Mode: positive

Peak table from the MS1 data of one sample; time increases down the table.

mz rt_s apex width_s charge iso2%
158.007 241 1.2e1 4 - -
111.985 241 1.6e1 11 - -
272.111 243 3.2e1 4 - -
659.097 243 1.5e1 5 - -
115.967 243 1.2e1 3 - -
665.073 243 4.6e1 3 - -
110.017 243 1.5e1 13 - -
432.279 243 1.2e1 3 - -
169.975 243 1.1e1 8 - -
1183.231 244 6.6e1 2 - -
664.072 244 5.9e1 3 - -
588.141 244 4.6e1 2 - -
330.551 244 3.0e1 2 - -
548.147 244 6.4e1 3 - -
925.203 245 3.7e1 3 - -
434.020 245 6.4e1 4 1 61
727.209 245 4.7e1 3 - -
481.970 245 2.4e1 5 - -
612.155 246 2.8e1 3 - -
145.940 246 1.0e1 5 - -
114.970 247 1.1e1 5 - -
110.020 247 1.0e1 5 - -
471.094 247 2.4e1 3 - -
481.103 247 1.2e1 4 - -
151.038 248 3.6e1 4 - -
757.205 248 1.1e1 2 - -
186.958 248 4.1e1 17 - -
774.214 249 2.0e1 3 - -
330.547 249 2.2e1 4 - -
143.959 249 1.5e1 5 - -
548.152 250 5.2e1 2 - -
619.067 250 3.7e1 4 - -
1182.215 250 3.5e1 3 - -
1129.318 250 3.1e1 4 - -
1184.229 250 2.4e1 4 1 -
664.062 250 4.3e1 4 1 -
610.257 250 2.6e1 4 - -
334.069 250 1.2e1 4 - -
591.611 251 2.3e1 2 - -
145.931 251 1.6e1 5 - -
111.986 252 1.6e1 6 - -
113.965 253 5.5e1 16 - -
757.217 254 1.8e1 4 - -
149.953 254 1.4e1 3 - -
111.019 254 3.8e1 16 - -
154.991 254 1.2e1 5 - -
237.189 255 5.4e1 3 - -
112.959 256 1.5e1 10 - -
130.967 256 5.7e1 45 - -
1243.233 257 4.9e1 3 - -
115.964 258 1.6e1 14 - -
636.248 259 1.6e1 3 - -
100.506 259 1.3e1 4 - -
141.957 260 4.1e1 28 - -
159.968 260 1.5e1 4 - -
156.965 260 1.3e1 3 - -
112.013 260 1.2e1 5 - -
186.957 260 3.8e1 8 - -
111.017 261 3.3e1 12 - -
169.977 261 1.6e1 4 - -
158.004 261 1.3e1 5 - -
741.209 262 3.5e1 2 - -
779.177 263 5.4e1 4 - -
664.072 263 4.2e1 5 - -
395.090 263 3.3e1 4 - -
811.107 264 6.8e1 3 - -
130.965 264 4.6e1 5 - -
755.179 264 3.6e1 3 - -
566.151 264 2.8e1 8 - -
819.195 265 5.0e1 3 1 -
665.064 265 2.2e1 3 - -
1435.274 265 1.6e1 3 - -
463.114 265 4.6e1 3 - -
841.125 265 4.5e1 4 1 -
840.118 265 4.2e1 3 - -
177.057 266 1.8e1 3 - -
648.153 266 1.7e1 3 - -
235.176 266 1.7e1 3 - -
115.965 267 1.3e1 3 - -
154.989 268 1.6e1 3 - -
128.952 268 5.5e1 36 - -
804.437 268 1.4e1 3 - -
579.170 269 4.0e1 3 - -
593.150 269 1.8e1 5 1 -
169.979 269 1.2e1 5 - -
145.930 269 1.2e1 4 - -
736.739 269 1.2e1 6 - -
186.958 270 4.5e1 13 - -
771.211 270 4.3e1 4 - -
110.018 270 1.5e1 11 - -
801.217 271 4.0e1 4 - -
715.133 271 2.9e1 4 - -
111.982 272 1.7e1 9 - -
112.960 272 1.4e1 5 - -
279.168 272 5.7e1 2 - -
141.961 272 5.2e1 10 - -
625.179 272 3.9e1 3 - -
596.156 272 2.7e1 5 - -
171.991 272 1.1e1 6 - -
128.954 273 6.2e1 7 - -
